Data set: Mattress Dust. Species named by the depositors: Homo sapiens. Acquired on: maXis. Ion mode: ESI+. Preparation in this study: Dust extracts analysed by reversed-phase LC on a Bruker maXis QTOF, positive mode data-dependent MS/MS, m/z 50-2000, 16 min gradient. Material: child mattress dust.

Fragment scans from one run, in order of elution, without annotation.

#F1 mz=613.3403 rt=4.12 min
613.3407 100
303.0524 2

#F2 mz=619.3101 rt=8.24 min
619.3105 100
617.3710 5
539.3583 5
500.3640 6
499.3627 10

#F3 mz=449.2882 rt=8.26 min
449.2881 100
337.1695 7
171.0632 5

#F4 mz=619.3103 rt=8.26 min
619.3093 100
617.3658 5
500.3631 6
499.3560 9

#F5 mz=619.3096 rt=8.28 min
619.3101 100
617.3799 3
539.3598 3
500.3700 5
499.3631 10

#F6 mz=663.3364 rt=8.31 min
663.3350 100
561.3992 3
544.3895 4
543.3889 6

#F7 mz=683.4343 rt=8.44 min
683.4347 100
597.3174 3

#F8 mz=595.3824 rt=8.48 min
595.3825 100
509.2691 3

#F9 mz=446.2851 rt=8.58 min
446.2851 100
443.3331 14
333.1873 20

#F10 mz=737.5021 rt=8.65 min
737.5020 100

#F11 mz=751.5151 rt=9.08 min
751.5164 100

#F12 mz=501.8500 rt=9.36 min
499.3690 34
481.2609 35
421.2519 26
413.2919 40
377.2151 60
333.1879 29
315.1924 27
243.1254 36
177.1141 93
166.0883 61
144.0736 65
133.0882 100
115.9636 32

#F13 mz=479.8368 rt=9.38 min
457.3166 36
427.3060 30
377.2166 100
334.1887 69
333.1898 47
289.1571 44
221.1344 46
177.1134 95
166.0887 32
155.0999 61
144.0735 70
133.0846 54

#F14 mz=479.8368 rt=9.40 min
377.2106 30
333.1836 52
188.1017 47
177.1126 100
167.0889 51
144.0749 52
134.0882 29
133.0868 98
102.0658 39

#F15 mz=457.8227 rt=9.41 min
377.2211 43
333.1915 100
177.1125 71
133.0872 69

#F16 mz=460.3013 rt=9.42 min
460.3007 100
333.1892 17
310.3153 8
221.1474 11
178.1193 9
144.0778 9
133.0853 11

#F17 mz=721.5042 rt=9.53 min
721.5056 100

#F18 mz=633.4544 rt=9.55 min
633.4548 100

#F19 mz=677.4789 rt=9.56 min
677.4804 100

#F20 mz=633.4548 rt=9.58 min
633.4556 100

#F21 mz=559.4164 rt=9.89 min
559.4166 100
424.1317 5

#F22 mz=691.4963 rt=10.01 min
691.4974 100

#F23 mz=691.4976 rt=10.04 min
691.4966 100

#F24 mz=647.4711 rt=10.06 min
647.4708 100
177.1103 1

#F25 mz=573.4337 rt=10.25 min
573.4346 100

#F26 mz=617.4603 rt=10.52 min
617.4584 100

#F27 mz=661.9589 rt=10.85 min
659.4660 45
419.2322 23
377.2133 40
333.1924 23
221.1363 27
188.1008 24
177.1112 67
166.0914 66
144.0761 100
133.0864 81

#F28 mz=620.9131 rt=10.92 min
620.9125 100
421.2403 12
188.1051 14
177.1154 10
166.0863 9
144.0754 13
133.0862 8

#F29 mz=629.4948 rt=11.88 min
629.4954 100

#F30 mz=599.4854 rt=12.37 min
599.4856 100
597.4612 4
